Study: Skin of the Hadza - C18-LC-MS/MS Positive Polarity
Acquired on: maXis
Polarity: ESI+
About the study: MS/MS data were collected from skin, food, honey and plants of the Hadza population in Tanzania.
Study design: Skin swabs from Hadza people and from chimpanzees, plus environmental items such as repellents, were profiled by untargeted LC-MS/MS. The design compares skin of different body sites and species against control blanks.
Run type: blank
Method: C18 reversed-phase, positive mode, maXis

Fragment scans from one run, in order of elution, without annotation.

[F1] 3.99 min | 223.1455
(95.082 25)|(115.073 36)|(124.933 21)|(141.957 29)|(160.990 31)|(163.114 100)|(163.889 8)|(179.996 23)|(191.090 24)|(195.004 38)|(198.138 28)|(200.103 52)|(203.987 19)

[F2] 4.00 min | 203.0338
(97.991 47)|(143.999 43)|(144.994 46)|(160.970 62)|(161.978 45)|(162.036 12)|(163.012 14)|(163.172 18)|(178.968 54)|(179.000 67)|(179.021 35)|(182.021 41)|(185.051 25)|(186.007 52)|(191.203 7)|(192.059 54)|(197.008 48)|(199.009 40)|(200.099 100)

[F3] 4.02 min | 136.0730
(116.962 19)|(136.073 100)

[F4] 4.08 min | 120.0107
(97.028 100)|(97.986 56)|(106.035 80)|(120.010 93)

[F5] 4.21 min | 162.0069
(101.948 46)|(121.970 43)|(126.008 30)|(127.989 32)|(138.988 69)|(139.984 69)|(140.035 40)|(142.042 42)|(143.997 100)|(145.103 26)|(150.971 26)|(151.068 53)|(152.068 41)|(159.050 42)|(162.008 54)

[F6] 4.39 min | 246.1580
(82.024 12)|(100.038 12)|(101.057 12)|(113.062 12)|(114.092 8)|(124.088 16)|(127.006 15)|(172.095 13)|(175.111 15)|(177.034 13)|(178.083 15)|(186.012 14)|(186.118 12)|(186.998 13)|(187.120 100)|(188.130 11)|(189.040 17)|(190.052 16)|(205.132 16)|(206.025 8)|(206.131 8)|(206.974 9)|(214.113 18)|(220.128 8)|(220.169 13)|(222.061 12)|(223.938 9)|(224.060 11)|(227.183 26)|(229.066 15)|(229.909 9)|(242.077 4)

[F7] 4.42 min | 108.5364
(81.944 7)|(97.024 90)|(97.044 100)|(98.016 55)|(106.033 92)

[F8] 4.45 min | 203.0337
(101.065 53)|(119.960 49)|(131.060 70)|(142.920 69)|(143.998 44)|(158.006 38)|(160.989 46)|(162.006 100)|(162.081 5)|(162.839 5)|(163.004 61)|(169.966 41)|(175.060 54)|(178.996 47)|(180.019 33)|(180.115 57)|(185.021 38)|(197.002 38)

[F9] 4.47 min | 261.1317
(84.961 32)|(130.083 17)|(142.932 26)|(157.021 38)|(159.028 26)|(162.010 30)|(179.004 26)|(192.138 27)|(199.997 24)|(220.139 21)|(221.995 23)|(222.188 16)|(237.982 24)|(238.053 22)|(261.133 100)

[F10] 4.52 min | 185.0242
(76.888 47)|(83.080 44)|(84.957 55)|(85.062 46)|(97.965 58)|(97.992 77)|(101.950 70)|(125.981 9)|(126.088 57)|(126.945 28)|(126.990 64)|(127.037 52)|(135.945 47)|(139.985 32)|(141.982 16)|(143.839 55)|(143.955 41)|(144.000 100)|(145.000 67)|(145.110 79)|(155.971 44)|(156.060 22)|(160.989 32)|(162.011 70)|(163.114 59)|(167.993 42)|(170.965 40)|(180.016 47)|(181.126 93)

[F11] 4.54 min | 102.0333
(78.938 13)|(79.016 100)|(84.958 14)|(88.022 99)|(88.074 3)|(89.018 10)|(97.028 47)|(100.029 14)

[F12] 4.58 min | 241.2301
(98.983 28)|(113.067 36)|(117.091 38)|(133.050 30)|(137.980 23)|(162.908 31)|(170.961 27)|(172.104 31)|(186.219 27)|(215.034 36)|(215.997 28)|(217.089 38)|(217.992 12)|(219.047 21)|(241.228 100)

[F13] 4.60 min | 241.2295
(111.113 44)|(115.984 23)|(129.053 70)|(142.157 31)|(159.973 23)|(168.000 28)|(172.098 47)|(179.003 29)|(197.003 34)|(220.205 4)|(241.230 100)

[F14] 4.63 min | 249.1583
(136.074 100)|(137.080 35)|(139.867 6)|(172.099 26)|(188.061 27)|(189.068 11)|(191.116 22)|(200.820 21)|(207.989 19)|(211.970 28)|(218.078 31)|(230.194 25)|(232.993 19)|(241.077 25)|(244.043 24)

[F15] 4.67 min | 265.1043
(96.921 16)|(114.092 16)|(116.990 21)|(124.021 27)|(140.999 18)|(141.058 2)|(160.025 14)|(168.943 15)|(177.017 20)|(180.017 26)|(194.055 32)|(200.008 12)|(206.142 16)|(207.030 15)|(207.136 15)|(208.989 14)|(220.898 14)|(222.084 17)|(223.118 17)|(226.001 20)|(229.023 10)|(242.036 19)|(249.014 26)|(254.982 19)|(265.107 100)

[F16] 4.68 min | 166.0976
(84.958 52)|(84.994 5)|(109.021 30)|(124.086 52)|(125.077 61)|(125.985 43)|(126.952 36)|(128.027 44)|(131.871 4)|(134.010 32)|(138.992 44)|(141.980 37)|(142.975 48)|(144.002 66)|(144.049 9)|(144.967 52)|(149.952 27)|(151.977 47)|(162.007 35)|(166.094 100)

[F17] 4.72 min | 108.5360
(97.024 100)|(97.991 58)|(102.016 4)

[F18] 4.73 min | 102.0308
(79.016 52)|(82.883 11)|(87.878 22)|(88.021 100)|(88.094 5)|(94.965 9)|(97.029 69)|(97.986 7)|(100.032 15)

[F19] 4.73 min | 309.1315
(94.059 7)|(137.090 56)|(144.192 7)|(173.105 85)|(196.068 61)|(201.083 100)|(215.914 59)|(217.014 54)|(221.078 13)|(238.077 52)|(239.215 100)|(249.023 56)|(250.166 20)|(264.000 42)|(285.096 74)|(301.337 7)|(307.100 64)

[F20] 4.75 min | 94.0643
(80.033 43)|(82.536 18)|(83.534 22)|(84.049 14)|(94.061 100)

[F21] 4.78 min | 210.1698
(97.996 30)|(100.096 100)|(123.972 38)|(134.092 7)|(134.961 36)|(138.126 98)|(144.003 71)|(150.932 47)|(163.115 75)|(167.953 65)|(175.096 60)|(184.118 59)|(185.974 48)|(191.091 46)|(191.231 30)|(192.247 27)|(193.012 46)|(194.027 58)|(195.117 39)|(206.024 59)

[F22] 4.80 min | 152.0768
(108.034 37)|(110.021 9)|(110.035 39)|(114.040 14)|(117.045 100)|(128.069 9)|(129.063 58)|(129.135 9)|(134.986 27)|(138.019 70)|(138.067 47)|(141.073 44)|(148.969 35)|(150.078 53)|(150.129 14)

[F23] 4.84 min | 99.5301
(79.017 100)|(88.025 33)|(91.026 28)|(96.940 25)|(97.027 80)

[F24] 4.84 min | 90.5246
(76.514 26)|(79.016 22)|(79.511 28)|(88.022 100)|(88.400 8)|(88.524 29)

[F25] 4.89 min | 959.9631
(136.075 38)|(155.053 35)|(254.094 22)|(259.132 26)|(331.221 30)|(343.232 22)|(344.810 30)|(389.785 35)|(525.863 35)|(542.737 30)|(548.924 18)|(623.255 45)|(629.755 18)|(648.148 21)|(652.848 35)|(680.179 27)|(694.586 24)|(697.109 28)|(707.663 31)|(711.789 35)|(712.229 37)|(720.878 26)|(726.526 23)|(744.746 27)|(782.760 29)|(800.683 31)|(809.693 20)|(820.039 19)|(829.363 24)|(845.027 36)|(857.137 24)|(858.197 33)|(865.019 23)|(957.463 27)|(958.219 27)|(959.970 100)

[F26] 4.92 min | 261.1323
(162.006 13)|(175.108 16)|(179.998 14)|(180.017 9)|(184.839 22)|(202.122 18)|(204.069 14)|(211.049 15)|(218.996 2)|(221.010 14)|(222.152 14)|(237.998 14)|(239.962 17)|(261.131 100)

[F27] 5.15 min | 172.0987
(112.073 44)|(114.090 40)|(120.022 50)|(122.024 50)|(123.973 29)|(129.029 60)|(132.001 52)|(147.040 100)|(149.940 45)|(156.044 51)|(157.064 11)|(161.063 49)|(162.003 36)|(170.049 36)|(172.095 86)

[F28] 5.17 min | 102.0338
(79.018 40)|(84.960 11)|(88.023 100)|(88.117 4)|(97.027 39)|(100.029 11)|(100.110 4)

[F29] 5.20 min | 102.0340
(77.964 7)|(79.016 79)|(84.958 16)|(88.021 100)|(91.026 38)|(97.028 16)|(97.920 6)|(98.075 6)|(99.005 11)|(100.032 18)

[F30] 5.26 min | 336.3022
(84.960 56)|(161.071 38)|(189.007 51)|(209.864 11)|(218.048 55)|(223.980 40)|(250.120 31)|(266.031 36)|(276.205 48)|(277.101 62)|(293.215 44)|(293.294 31)|(295.100 42)|(310.904 41)|(310.968 46)|(315.076 53)|(319.279 21)|(319.979 36)|(336.304 100)

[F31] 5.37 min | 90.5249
(79.015 100)|(79.517 56)|(87.362 54)|(88.024 60)|(88.762 14)

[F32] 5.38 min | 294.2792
(81.072 29)|(93.070 24)|(102.087 21)|(125.031 35)|(143.999 22)|(153.053 16)|(153.136 17)|(177.977 14)|(179.995 22)|(203.073 35)|(203.155 9)|(208.208 16)|(208.989 22)|(211.237 17)|(220.880 2)|(224.038 13)|(228.957 17)|(233.052 19)|(235.056 15)|(235.142 12)|(236.140 24)|(248.165 21)|(251.039 22)|(271.067 24)|(272.906 27)|(278.263 25)|(282.027 22)|(294.280 100)

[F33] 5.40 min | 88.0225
(87.483 34)|(88.024 100)|(88.466 11)

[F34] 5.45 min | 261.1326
(155.002 22)|(159.008 24)|(162.016 24)|(172.096 16)|(184.006 14)|(184.097 20)|(189.959 13)|(190.997 17)|(196.933 12)|(200.124 16)|(207.025 22)|(209.772 2)|(219.812 2)|(221.008 15)|(221.049 17)|(222.038 16)|(225.123 22)|(229.141 15)|(233.946 16)|(237.012 13)|(243.195 14)|(258.321 2)|(259.152 16)|(261.134 100)

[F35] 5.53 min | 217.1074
(83.946 5)|(120.007 52)|(137.136 55)|(154.995 45)|(158.085 57)|(158.936 50)|(188.000 51)|(193.976 82)|(194.192 6)|(200.178 28)|(211.067 68)|(217.109 100)

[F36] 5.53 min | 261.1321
(84.960 22)|(90.977 31)|(137.924 16)|(140.087 19)|(143.995 22)|(161.000 31)|(166.090 23)|(184.095 8)|(186.116 23)|(187.926 24)|(198.104 14)|(201.051 26)|(206.783 14)|(221.015 21)|(227.148 6)|(230.139 19)|(261.133 100)

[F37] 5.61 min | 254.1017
(77.100 41)|(101.057 40)|(125.037 30)|(133.082 35)|(135.094 31)|(158.027 11)|(171.983 6)|(172.104 87)|(172.200 8)|(173.101 13)|(184.000 31)|(202.117 47)|(209.225 33)|(211.098 36)|(211.228 46)|(211.949 43)|(213.015 40)|(226.949 29)|(239.150 33)|(239.928 48)|(246.948 38)|(251.048 31)|(254.101 100)

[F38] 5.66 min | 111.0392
(86.941 27)|(88.022 100)|(89.030 45)|(91.024 46)|(97.010 45)|(97.029 88)|(99.013 55)|(100.033 35)|(108.013 53)

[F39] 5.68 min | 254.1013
(89.058 16)|(96.913 3)|(99.114 6)|(112.991 25)|(117.003 27)|(123.113 18)|(152.024 30)|(152.157 33)|(162.001 3)|(172.095 62)|(173.188 23)|(176.038 20)|(210.219 25)|(212.016 29)|(217.965 31)|(219.132 30)|(221.135 26)|(223.076 30)|(224.030 26)|(230.948 16)|(237.128 27)|(237.220 27)|(237.922 24)|(239.157 20)|(240.064 15)|(247.952 24)|(251.049 17)|(254.103 100)

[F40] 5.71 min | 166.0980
(84.960 21)|(100.026 24)|(102.971 19)|(105.960 14)|(107.058 22)|(108.043 22)|(124.088 88)|(125.084 4)|(125.955 19)|(125.986 23)|(141.974 19)|(143.995 20)|(144.967 24)|(151.011 17)|(152.149 28)|(162.008 16)|(166.100 100)
